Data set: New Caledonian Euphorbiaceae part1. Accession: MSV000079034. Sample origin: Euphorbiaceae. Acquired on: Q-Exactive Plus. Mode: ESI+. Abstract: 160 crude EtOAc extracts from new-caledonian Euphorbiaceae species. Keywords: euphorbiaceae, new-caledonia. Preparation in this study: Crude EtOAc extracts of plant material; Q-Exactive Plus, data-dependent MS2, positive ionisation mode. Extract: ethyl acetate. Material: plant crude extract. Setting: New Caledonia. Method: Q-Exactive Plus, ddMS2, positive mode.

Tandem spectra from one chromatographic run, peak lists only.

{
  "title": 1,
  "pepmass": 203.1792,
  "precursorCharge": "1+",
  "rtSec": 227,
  "peaks": [[203.179, 100], [147.117, 80], [95.086, 61], [109.101, 45], [133.101, 43], [105.070, 34], [121.101, 33], [107.086, 32], [119.086, 32], [81.070, 30], [161.132, 29], [93.070, 15], [123.117, 12], [175.148, 11], [84.960, 10], [69.070, 10], [91.055, 8], [145.101, 7], [135.117, 6], [67.055, 6], [148.120, 6], [189.039, 5], [146.105, 5], [55.055, 4], [159.117, 4], [134.105, 2], [57.070, 2], [79.055, 2]]
}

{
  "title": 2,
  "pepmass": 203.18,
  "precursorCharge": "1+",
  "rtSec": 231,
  "peaks": [[203.179, 100], [147.117, 77], [95.086, 55], [107.086, 39], [109.101, 37], [133.101, 35], [119.086, 35], [105.070, 34], [81.070, 31], [161.132, 27], [121.101, 24], [93.070, 19], [84.960, 14], [145.100, 10], [123.117, 9], [69.070, 9], [160.121, 9], [148.121, 9], [146.104, 8], [159.117, 8], [91.055, 8], [175.148, 7], [67.055, 7], [135.117, 7], [180.984, 3], [79.055, 3], [143.086, 3], [161.096, 3]]
}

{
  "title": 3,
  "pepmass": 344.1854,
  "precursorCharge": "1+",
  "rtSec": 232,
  "peaks": [[326.175, 100], [308.164, 94], [176.070, 34], [188.070, 17], [266.117, 16], [327.178, 14], [309.167, 14], [268.133, 9], [216.101, 8], [344.186, 7], [202.086, 7], [121.101, 3], [256.133, 3], [298.181, 3], [284.128, 3], [200.070, 2], [228.101, 2], [177.074, 2], [214.085, 2], [267.121, 2]]
}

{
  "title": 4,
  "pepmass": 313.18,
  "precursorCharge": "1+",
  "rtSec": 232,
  "peaks": [[211.111, 100], [197.096, 38], [313.179, 37], [159.080, 25], [257.117, 21], [199.112, 18], [253.158, 17], [121.101, 15], [267.175, 14], [225.127, 12], [209.096, 12], [212.116, 12], [295.169, 12], [213.126, 11], [185.096, 11], [227.107, 10], [277.159, 8], [173.095, 8], [95.086, 8], [253.123, 8], [147.080, 8], [173.059, 8], [69.070, 7], [251.142, 6], [239.106, 5], [198.102, 5], [57.070, 5], [252.151, 5]]
}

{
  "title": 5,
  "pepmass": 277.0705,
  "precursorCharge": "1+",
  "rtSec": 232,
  "peaks": [[262.047, 100], [277.070, 78], [216.041, 37], [247.023, 30], [219.028, 14], [244.036, 12], [263.050, 10], [229.013, 7], [188.047, 7], [233.044, 7], [217.046, 4], [171.044, 3], [201.018, 3], [248.027, 2], [159.044, 2], [187.039, 2]]
}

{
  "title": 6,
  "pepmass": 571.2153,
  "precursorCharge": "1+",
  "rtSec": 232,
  "peaks": [[454.160, 100], [439.135, 71], [436.148, 41], [571.212, 36], [424.148, 27], [455.166, 25], [425.154, 21], [453.150, 18], [421.124, 8], [423.140, 7], [437.150, 5], [409.124, 5], [440.138, 5], [418.134, 4], [85.087, 4], [64.069, 4], [407.144, 3], [298.977, 3], [97.889, 3], [178.065, 3]]
}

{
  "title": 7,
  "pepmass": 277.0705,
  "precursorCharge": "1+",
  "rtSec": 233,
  "peaks": [[262.047, 100], [277.070, 72], [216.041, 44], [247.023, 33], [263.050, 31], [219.028, 19], [217.045, 12], [244.036, 11], [248.027, 9], [188.047, 8], [229.013, 8], [233.044, 4], [171.044, 4], [245.040, 4], [201.018, 4], [159.044, 3], [187.039, 3], [220.032, 3], [264.052, 3], [234.048, 3], [191.034, 2], [230.016, 2], [160.052, 2], [215.033, 2]]
}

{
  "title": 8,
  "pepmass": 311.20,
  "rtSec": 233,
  "peaks": [[293.190, 100], [311.200, 21], [294.193, 15], [269.190, 15], [173.096, 14], [213.127, 14], [278.166, 13], [199.112, 13], [98.097, 12], [95.086, 10], [267.174, 10], [133.101, 10], [237.127, 8], [81.070, 8], [107.086, 8], [211.112, 7], [225.127, 7], [253.159, 7], [99.081, 7], [155.086, 7], [93.070, 7], [195.117, 6], [145.101, 5], [159.080, 5], [157.101, 5], [251.180, 5], [85.065, 5], [169.101, 5]]
}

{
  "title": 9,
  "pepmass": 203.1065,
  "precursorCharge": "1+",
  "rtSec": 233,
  "peaks": [[203.106, 100], [175.111, 27], [188.083, 19], [147.117, 12], [157.101, 11], [174.067, 10], [175.075, 9], [107.049, 9], [119.086, 7], [185.096, 7], [133.101, 6], [123.044, 6], [160.088, 6], [69.034, 5], [95.086, 5], [105.070, 5], [161.096, 4], [107.086, 4], [147.080, 4], [97.065, 4], [142.078, 3], [109.101, 3], [161.132, 3], [121.101, 3], [81.070, 2], [161.059, 2], [79.055, 2], [69.070, 2]]
}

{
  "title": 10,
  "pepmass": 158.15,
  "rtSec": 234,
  "peaks": [[158.154, 100], [102.092, 44], [125.003, 26], [106.992, 25], [128.951, 22], [55.935, 19], [135.945, 12], [57.071, 11], [117.960, 9], [97.008, 7], [146.961, 6], [78.998, 5], [114.972, 4], [107.951, 4], [90.948, 4], [153.956, 3], [88.969, 3], [72.938, 3], [76.933, 3], [117.935, 2], [73.945, 2], [125.961, 2], [103.095, 2], [89.940, 1], [116.107, 1], [135.969, 1]]
}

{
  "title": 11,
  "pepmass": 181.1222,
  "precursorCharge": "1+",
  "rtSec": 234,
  "peaks": [[111.044, 100], [181.122, 56], [107.086, 34], [135.117, 33], [125.060, 32], [163.112, 27], [135.080, 23], [145.101, 20], [55.055, 19], [93.070, 19], [95.086, 18], [116.972, 18], [121.101, 16], [57.070, 12], [83.049, 11], [121.065, 8], [81.070, 8], [85.065, 7], [111.081, 6], [79.055, 6], [109.065, 6], [174.985, 5], [97.065, 5], [113.060, 5], [67.055, 5], [139.075, 5], [153.127, 5], [69.070, 5]]
}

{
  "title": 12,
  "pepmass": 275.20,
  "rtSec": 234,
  "peaks": [[133.101, 100], [275.200, 98], [119.086, 91], [233.044, 84], [105.070, 71], [147.117, 70], [91.054, 49], [81.070, 38], [107.086, 37], [145.101, 36], [131.085, 35], [93.070, 31], [95.086, 29], [67.055, 25], [69.070, 25], [121.101, 24], [79.055, 23], [159.117, 23], [55.055, 18], [161.132, 18], [109.101, 17], [135.117, 16], [83.086, 16], [173.132, 15], [149.096, 15], [257.189, 13], [157.101, 12], [117.070, 12]]
}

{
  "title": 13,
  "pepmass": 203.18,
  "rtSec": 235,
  "peaks": [[203.179, 100], [147.117, 69], [95.086, 55], [109.101, 40], [119.086, 35], [133.101, 34], [107.086, 34], [105.070, 29], [121.101, 27], [81.070, 22], [161.132, 21], [188.083, 16], [175.148, 16], [143.085, 14], [175.075, 14], [93.070, 14], [171.080, 13], [175.112, 12], [174.067, 11], [69.070, 10], [123.117, 7], [157.101, 7], [63.890, 7], [67.055, 6], [84.960, 6], [128.062, 5], [107.050, 5], [135.117, 5]]
}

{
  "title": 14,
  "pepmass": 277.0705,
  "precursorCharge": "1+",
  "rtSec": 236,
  "peaks": [[262.047, 100], [277.070, 73], [216.041, 38], [247.023, 25], [219.029, 16], [244.036, 11], [263.050, 9], [229.013, 6], [233.044, 6], [188.046, 6], [121.101, 4], [107.086, 4], [81.070, 4], [95.086, 3], [245.081, 3], [133.101, 3], [93.070, 3], [109.101, 3], [119.085, 3], [105.070, 3], [91.054, 3], [217.046, 3]]
}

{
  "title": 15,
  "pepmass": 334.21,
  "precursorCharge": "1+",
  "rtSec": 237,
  "peaks": [[300.208, 100], [267.174, 69], [301.211, 46], [268.177, 25], [197.096, 24], [285.185, 20], [188.119, 17], [111.081, 12], [163.075, 11], [173.096, 11], [214.135, 10], [286.188, 10], [160.088, 10], [213.126, 9], [189.124, 7], [282.198, 7], [239.143, 6], [212.119, 6], [190.135, 6], [211.111, 5], [147.080, 5], [187.111, 5], [198.100, 5], [164.082, 5], [292.012, 5], [200.119, 5], [161.095, 5], [201.127, 4]]
}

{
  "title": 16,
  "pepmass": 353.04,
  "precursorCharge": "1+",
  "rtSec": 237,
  "peaks": [[338.018, 100], [302.042, 63], [289.070, 44], [335.031, 38], [353.042, 36], [292.013, 31], [307.036, 30], [274.047, 30], [309.015, 23], [317.065, 21], [321.015, 20], [337.010, 16], [64.077, 15], [303.048, 11], [339.023, 11], [271.060, 11], [294.029, 11], [279.040, 9], [233.080, 9], [277.026, 8], [320.008, 8], [243.065, 8], [273.039, 7], [293.020, 7], [301.035, 7], [135.044, 6], [309.052, 6], [259.059, 6]]
}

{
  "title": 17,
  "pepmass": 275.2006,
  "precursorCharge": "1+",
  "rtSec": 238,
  "peaks": [[133.101, 100], [275.200, 86], [119.086, 85], [105.070, 85], [147.117, 78], [91.055, 50], [81.070, 48], [93.070, 41], [107.086, 38], [67.055, 37], [131.086, 34], [145.101, 34], [79.055, 33], [95.086, 31], [159.117, 28], [69.070, 27], [161.133, 26], [55.055, 26], [64.085, 25], [121.101, 22], [163.112, 19], [257.190, 19], [109.101, 19], [117.070, 19], [149.096, 18], [173.133, 17], [83.086, 16], [135.117, 15]]
}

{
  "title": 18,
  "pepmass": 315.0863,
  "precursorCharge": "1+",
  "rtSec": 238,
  "peaks": [[315.086, 100], [300.062, 20], [301.064, 2], [95.086, 1], [187.075, 1], [121.101, 1], [199.111, 1], [153.018, 1], [81.070, 1], [163.075, 1], [185.097, 1], [107.086, 1], [219.868, 1], [272.065, 1]]
}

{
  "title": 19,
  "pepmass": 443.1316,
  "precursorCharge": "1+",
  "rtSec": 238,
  "peaks": [[234.049, 100], [235.053, 6], [121.101, 5], [81.070, 4], [114.092, 4], [91.055, 4], [95.086, 3], [107.086, 3], [135.116, 2]]
}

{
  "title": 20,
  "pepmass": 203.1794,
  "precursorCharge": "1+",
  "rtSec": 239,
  "peaks": [[203.179, 100], [147.117, 57], [95.086, 52], [109.101, 35], [133.101, 32], [107.086, 29], [119.086, 26], [121.101, 24], [105.070, 23], [161.132, 22], [81.070, 22], [93.070, 11], [175.148, 10], [84.960, 10], [123.117, 9], [69.071, 8], [67.055, 6], [135.117, 6], [91.055, 6], [161.096, 5], [157.101, 4], [143.085, 4], [148.120, 3], [180.984, 3], [145.101, 3], [134.104, 3], [175.075, 3], [55.055, 3]]
}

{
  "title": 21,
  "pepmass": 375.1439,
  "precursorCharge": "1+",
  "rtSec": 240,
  "peaks": [[357.132, 100], [189.054, 69], [163.075, 64], [135.080, 49], [148.052, 35], [192.042, 33], [179.070, 26], [181.049, 23], [181.085, 22], [131.049, 22], [375.142, 20], [161.060, 18], [207.065, 17], [163.040, 10], [299.092, 9], [298.119, 9], [103.054, 9], [283.096, 8], [165.055, 8], [154.062, 7], [297.112, 7], [207.101, 6], [255.102, 6], [282.088, 5], [205.085, 5], [311.088, 5], [176.083, 4], [356.276, 4]]
}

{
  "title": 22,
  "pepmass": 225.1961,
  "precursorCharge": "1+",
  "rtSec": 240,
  "peaks": [[225.196, 100], [100.112, 80], [143.118, 19], [83.086, 11], [61.040, 9], [101.116, 4], [55.055, 2], [156.975, 2]]
}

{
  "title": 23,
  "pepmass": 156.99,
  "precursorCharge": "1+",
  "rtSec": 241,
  "peaks": [[115.964, 100], [125.002, 76], [106.992, 51], [74.938, 28], [97.008, 22], [133.974, 22], [92.948, 12], [78.997, 9], [102.092, 6], [126.955, 6], [72.938, 5], [113.964, 4], [53.940, 4], [110.071, 4], [133.950, 3], [114.966, 3], [142.078, 3], [144.966, 3], [116.973, 2]]
}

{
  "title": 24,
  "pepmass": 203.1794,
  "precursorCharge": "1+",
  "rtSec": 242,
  "peaks": [[203.179, 100], [147.117, 84], [95.086, 52], [133.101, 43], [109.101, 38], [119.085, 35], [105.070, 32], [81.070, 29], [161.132, 29], [107.086, 28], [121.101, 27], [175.148, 14], [84.960, 13], [93.070, 11], [123.117, 10], [69.070, 9], [67.055, 9], [148.120, 6], [146.104, 6], [91.054, 6], [160.121, 6], [159.116, 5], [145.101, 5], [83.086, 4], [55.055, 4], [135.117, 4], [161.096, 4], [96.089, 4]]
}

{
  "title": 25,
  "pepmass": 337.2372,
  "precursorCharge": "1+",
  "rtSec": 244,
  "peaks": [[69.070, 100], [135.080, 82], [95.086, 54], [201.127, 45], [107.086, 39], [337.237, 36], [121.101, 36], [149.096, 34], [159.117, 33], [83.086, 33], [189.127, 32], [109.101, 31], [81.070, 30], [93.070, 30], [133.101, 29], [219.138, 28], [145.101, 28], [119.086, 28], [105.070, 27], [185.133, 27], [213.127, 25], [109.065, 25], [231.138, 25], [147.117, 23], [267.158, 22], [203.143, 21], [171.116, 20], [161.132, 20]]
}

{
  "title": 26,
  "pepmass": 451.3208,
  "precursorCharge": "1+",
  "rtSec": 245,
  "peaks": [[159.117, 100], [133.101, 76], [173.132, 74], [147.117, 69], [107.086, 68], [161.132, 62], [121.101, 61], [95.086, 50], [187.148, 50], [109.101, 48], [119.086, 48], [145.101, 46], [433.310, 46], [135.117, 43], [199.148, 42], [171.117, 42], [451.318, 39], [185.132, 39], [203.143, 38], [81.070, 36], [175.148, 35], [229.159, 33], [231.174, 33], [157.101, 33], [217.158, 29], [93.070, 29], [189.163, 28], [105.070, 26]]
}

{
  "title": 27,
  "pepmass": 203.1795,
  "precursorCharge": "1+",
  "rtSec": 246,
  "peaks": [[203.179, 100], [147.117, 80], [95.086, 60], [133.101, 40], [109.101, 37], [107.086, 33], [105.070, 31], [121.101, 27], [161.132, 27], [119.086, 25], [81.070, 25], [93.070, 14], [175.148, 12], [123.117, 12], [69.070, 12], [84.960, 11], [91.054, 10], [64.997, 8], [148.120, 6], [67.055, 6], [135.116, 5], [159.116, 5], [79.055, 5], [145.101, 4], [83.086, 4], [161.096, 4], [160.121, 4], [175.112, 3]]
}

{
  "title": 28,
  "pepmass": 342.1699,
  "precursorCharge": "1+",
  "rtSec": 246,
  "peaks": [[188.070, 100], [216.065, 52], [342.170, 45], [172.075, 40], [240.231, 32], [132.044, 32], [174.054, 30], [106.065, 25], [120.044, 22], [121.101, 18], [109.101, 17], [64.005, 16], [324.160, 16], [64.001, 15], [162.055, 14], [158.060, 13], [133.101, 13], [204.065, 12], [282.148, 12], [160.075, 12], [306.148, 10], [95.086, 9], [81.070, 9], [311.091, 9], [294.149, 8], [151.111, 5], [69.070, 5], [109.065, 5]]
}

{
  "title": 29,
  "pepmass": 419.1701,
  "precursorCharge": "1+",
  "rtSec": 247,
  "peaks": [[181.086, 100], [210.088, 83], [209.080, 42], [154.062, 19], [121.065, 16], [63.992, 15], [179.070, 14], [181.050, 13], [149.059, 11], [57.034, 9], [177.054, 8], [182.090, 7], [93.070, 5], [166.062, 5], [163.075, 5], [63.996, 4], [103.054, 3], [153.091, 3], [223.031, 2], [167.069, 2], [114.092, 2]]
}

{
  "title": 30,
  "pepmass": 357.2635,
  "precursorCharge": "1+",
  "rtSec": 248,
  "peaks": [[95.086, 100], [107.086, 36], [81.070, 29], [257.226, 27], [105.070, 25], [173.132, 25], [133.101, 24], [119.086, 22], [121.101, 22], [161.133, 21], [145.101, 20], [147.117, 20], [149.132, 20], [231.210, 19], [93.070, 19], [69.070, 18], [163.148, 18], [175.149, 18], [201.164, 18], [245.226, 17], [109.101, 16], [217.194, 16], [159.117, 15], [83.086, 15], [189.164, 14], [275.237, 12], [67.055, 12], [191.143, 12]]
}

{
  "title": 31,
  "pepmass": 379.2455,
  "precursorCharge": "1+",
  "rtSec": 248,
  "peaks": [[379.245, 100], [357.005, 2], [289.086, 2], [107.086, 2], [133.101, 2], [261.089, 1], [177.961, 1], [215.771, 1], [55.935, 1]]
}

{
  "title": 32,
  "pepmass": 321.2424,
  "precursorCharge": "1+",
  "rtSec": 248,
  "peaks": [[95.086, 100], [107.086, 40], [81.070, 40], [119.086, 35], [133.101, 32], [105.070, 31], [69.070, 31], [145.101, 30], [93.070, 29], [121.101, 29], [109.101, 27], [159.117, 25], [173.132, 24], [147.117, 22], [131.085, 20], [149.132, 20], [135.117, 17], [161.132, 17], [83.086, 17], [257.226, 16], [57.071, 16], [275.236, 14], [217.195, 13], [175.148, 12], [67.055, 12], [245.226, 12], [201.163, 12], [187.148, 11]]
}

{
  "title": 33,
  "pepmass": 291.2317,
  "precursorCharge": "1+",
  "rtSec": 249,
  "peaks": [[95.086, 100], [245.226, 90], [69.070, 77], [161.132, 70], [121.101, 68], [119.086, 62], [81.070, 59], [107.086, 56], [189.164, 48], [147.117, 46], [175.148, 46], [133.101, 40], [109.101, 36], [105.070, 36], [93.070, 35], [165.091, 33], [135.117, 31], [83.086, 29], [57.071, 22], [179.107, 22], [161.096, 19], [163.148, 18], [231.211, 18], [147.080, 16], [79.055, 16], [207.138, 15], [55.055, 15], [149.133, 14]]
}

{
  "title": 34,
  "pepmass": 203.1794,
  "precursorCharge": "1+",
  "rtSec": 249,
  "peaks": [[203.179, 100], [95.086, 54], [147.117, 48], [109.101, 37], [107.086, 29], [133.101, 24], [121.101, 20], [119.086, 19], [105.070, 19], [81.070, 19], [161.132, 18], [93.070, 13], [175.148, 10], [123.117, 7], [69.070, 7], [67.055, 4], [148.120, 4], [135.117, 4], [91.055, 4], [84.960, 3], [83.086, 3], [55.055, 2], [96.089, 2], [79.055, 2], [110.105, 2], [134.104, 2], [145.101, 2], [160.121, 2]]
}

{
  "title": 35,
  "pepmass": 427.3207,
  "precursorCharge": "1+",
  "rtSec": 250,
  "peaks": [[133.101, 100], [161.132, 93], [121.101, 79], [409.311, 77], [147.117, 76], [95.086, 70], [135.117, 65], [109.101, 63], [201.164, 58], [107.086, 58], [215.179, 56], [119.086, 52], [173.133, 51], [81.070, 47], [327.231, 46], [159.117, 45], [175.148, 45], [187.148, 40], [149.133, 39], [93.070, 34], [203.179, 33], [145.101, 30], [123.117, 27], [189.163, 27], [233.190, 26], [137.132, 26], [69.070, 23], [105.070, 23]]
}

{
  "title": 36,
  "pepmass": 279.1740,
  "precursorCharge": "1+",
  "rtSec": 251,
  "peaks": [[211.111, 100], [223.111, 90], [261.163, 74], [237.127, 52], [195.117, 48], [221.132, 47], [279.174, 47], [235.148, 46], [219.116, 33], [246.140, 27], [221.097, 25], [218.109, 22], [237.164, 18], [236.119, 16], [231.116, 16], [262.167, 14], [251.142, 13], [224.115, 11], [236.154, 10], [220.123, 10], [212.115, 10], [209.132, 10], [193.101, 9], [235.113, 9], [207.116, 8], [209.096, 8], [232.123, 7], [149.023, 7]]
}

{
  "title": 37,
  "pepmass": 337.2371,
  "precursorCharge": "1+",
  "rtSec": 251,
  "peaks": [[57.070, 100], [85.065, 99], [153.091, 68], [201.127, 63], [107.086, 46], [127.075, 38], [159.116, 36], [149.132, 31], [161.096, 30], [319.226, 29], [181.122, 28], [159.080, 28], [161.132, 28], [119.086, 25], [219.138, 25], [95.086, 24], [173.132, 24], [147.117, 23], [189.127, 23], [121.101, 22], [81.070, 21], [133.101, 21], [93.070, 21], [145.101, 20], [151.111, 20], [171.116, 19], [301.216, 19], [157.101, 18]]
}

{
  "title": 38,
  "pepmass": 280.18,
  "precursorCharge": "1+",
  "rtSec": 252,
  "peaks": [[211.111, 100], [223.111, 88], [261.163, 69], [195.117, 48], [221.132, 46], [237.126, 45], [235.148, 41], [219.116, 35], [262.167, 27], [224.115, 26], [212.115, 26], [246.140, 26], [221.096, 25], [218.109, 19], [236.152, 18], [236.118, 17], [220.122, 16], [222.135, 16], [231.116, 16], [238.130, 14], [237.163, 14], [280.177, 13], [251.142, 12], [196.120, 12], [235.112, 11], [193.101, 11], [247.143, 10], [222.101, 9]]
}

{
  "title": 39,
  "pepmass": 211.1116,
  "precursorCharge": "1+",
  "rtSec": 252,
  "peaks": [[211.112, 100], [196.088, 21], [181.065, 7], [183.116, 3], [193.101, 3], [168.093, 3], [188.011, 3], [64.077, 2], [197.091, 2], [119.060, 2], [155.085, 2], [195.078, 1], [178.077, 1], [94.066, 1], [169.101, 1], [167.085, 1], [182.070, 1], [181.100, 1], [165.069, 1], [95.086, 1]]
}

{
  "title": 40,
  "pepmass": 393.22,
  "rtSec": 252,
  "peaks": [[333.203, 100], [235.130, 48], [149.023, 23], [83.011, 17], [393.222, 15], [334.206, 13], [150.027, 12], [121.062, 12], [195.100, 11], [81.070, 9], [315.193, 8], [95.086, 3], [107.086, 3], [71.086, 3], [119.086, 3], [329.127, 3], [57.071, 2], [135.117, 2], [67.055, 2], [375.212, 2]]
}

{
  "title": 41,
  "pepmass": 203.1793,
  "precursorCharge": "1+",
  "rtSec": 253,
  "peaks": [[203.179, 100], [147.117, 68], [95.086, 57], [109.101, 36], [133.101, 31], [105.070, 30], [119.086, 29], [107.086, 27], [121.101, 26], [161.132, 22], [81.070, 21], [189.031, 17], [93.070, 11], [180.026, 9], [123.117, 9], [175.148, 9], [69.070, 8], [57.071, 7], [84.960, 6], [148.120, 5], [67.055, 5], [83.086, 4], [55.055, 4], [91.055, 4], [135.117, 4], [145.101, 3], [108.089, 3], [146.105, 3]]
}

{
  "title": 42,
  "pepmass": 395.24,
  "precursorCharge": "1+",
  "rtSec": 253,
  "peaks": [[98.097, 100], [311.117, 57], [182.154, 17], [395.241, 16], [335.220, 9], [312.120, 6], [99.100, 5], [57.071, 4], [334.207, 4], [107.086, 4], [96.081, 4], [95.086, 4], [147.117, 2], [85.065, 2]]
}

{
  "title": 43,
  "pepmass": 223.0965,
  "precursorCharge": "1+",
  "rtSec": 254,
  "peaks": [[149.023, 100], [189.031, 42], [155.975, 31], [177.956, 30], [180.025, 14], [64.085, 14], [62.019, 12], [156.983, 9], [200.973, 7], [150.027, 7], [95.086, 5], [105.034, 5], [177.055, 5], [149.132, 5], [107.086, 5], [195.117, 5], [93.070, 4], [109.101, 4], [137.965, 4], [132.959, 2], [69.070, 2], [159.946, 2], [81.070, 2], [204.183, 2], [165.055, 2]]
}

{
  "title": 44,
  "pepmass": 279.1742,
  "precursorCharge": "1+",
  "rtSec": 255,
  "peaks": [[211.111, 100], [223.111, 91], [261.163, 83], [221.132, 49], [237.127, 48], [235.147, 48], [195.117, 46], [279.174, 46], [219.116, 34], [221.097, 27], [246.140, 26], [149.023, 24], [218.109, 23], [236.119, 18], [237.163, 16], [251.143, 13], [231.116, 12], [220.124, 11], [193.101, 11], [236.153, 11], [209.131, 11], [262.167, 10], [212.114, 10], [224.116, 9], [209.097, 9], [206.108, 8], [235.115, 8], [81.070, 7]]
}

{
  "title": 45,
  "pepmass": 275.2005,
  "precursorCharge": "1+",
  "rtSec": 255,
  "peaks": [[133.101, 100], [119.086, 97], [275.200, 95], [147.117, 82], [105.070, 78], [81.070, 54], [91.055, 52], [95.086, 45], [93.070, 41], [145.101, 40], [107.086, 38], [67.055, 35], [131.086, 34], [159.116, 30], [79.055, 29], [69.070, 26], [121.101, 26], [83.086, 23], [55.055, 23], [109.102, 22], [149.097, 20], [161.132, 20], [173.132, 18], [257.190, 16], [135.080, 16], [163.112, 15], [135.117, 15], [109.065, 15]]
}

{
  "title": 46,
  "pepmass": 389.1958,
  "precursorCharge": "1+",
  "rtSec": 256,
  "peaks": [[175.075, 100], [203.106, 53], [195.101, 29], [181.086, 25], [175.111, 23], [192.078, 20], [207.101, 19], [176.083, 16], [171.081, 14], [151.075, 14], [359.039, 13], [188.083, 12], [161.095, 12], [177.091, 10], [143.086, 10], [145.065, 9], [209.118, 9], [163.075, 9], [374.061, 9], [147.080, 9], [313.070, 8], [162.067, 7], [167.070, 6], [166.062, 6], [179.106, 5], [146.072, 5], [194.094, 5], [208.108, 5]]
}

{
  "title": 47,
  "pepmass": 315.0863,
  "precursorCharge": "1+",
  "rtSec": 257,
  "peaks": [[315.086, 100], [300.062, 39], [301.066, 4], [272.066, 1]]
}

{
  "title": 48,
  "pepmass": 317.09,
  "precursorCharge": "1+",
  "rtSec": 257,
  "peaks": [[301.066, 100], [317.092, 70], [302.068, 25], [300.063, 7], [273.071, 5]]
}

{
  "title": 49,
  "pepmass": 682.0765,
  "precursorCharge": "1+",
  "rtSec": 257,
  "peaks": [[682.076, 100], [667.053, 82], [666.045, 40], [638.050, 18], [635.027, 18], [387.016, 17], [668.057, 14], [639.057, 10], [624.034, 9], [373.000, 7], [652.028, 7], [637.043, 5], [650.049, 4], [636.030, 4], [405.027, 3], [649.042, 2], [621.050, 2], [384.998, 2], [391.010, 2]]
}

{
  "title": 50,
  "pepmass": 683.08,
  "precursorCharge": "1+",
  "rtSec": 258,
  "peaks": [[667.055, 100], [683.083, 94], [387.017, 72], [668.059, 69], [666.047, 43], [638.052, 27], [635.029, 22], [639.057, 21], [636.032, 17], [405.028, 15], [650.053, 14], [624.037, 12], [373.001, 11], [669.063, 8], [388.021, 8], [637.042, 7], [625.040, 7], [652.033, 7], [653.035, 6], [640.062, 5], [369.005, 5], [371.994, 4], [651.061, 4], [385.001, 3], [622.054, 3], [374.002, 3], [649.049, 3], [390.004, 2]]
}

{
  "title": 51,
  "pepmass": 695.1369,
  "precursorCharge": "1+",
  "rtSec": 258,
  "peaks": [[385.003, 100], [386.004, 84], [680.058, 60], [679.054, 60], [399.017, 43], [397.002, 36], [398.005, 31], [651.059, 28], [400.025, 20], [681.056, 16], [387.006, 13], [650.050, 12], [678.052, 11], [652.065, 11], [684.060, 6], [151.040, 6], [663.055, 5], [413.000, 5], [389.056, 5], [381.005, 5], [636.035, 4], [662.044, 4], [683.053, 4], [415.008, 4], [366.992, 4], [396.035, 4], [401.028, 4], [637.047, 4]]
}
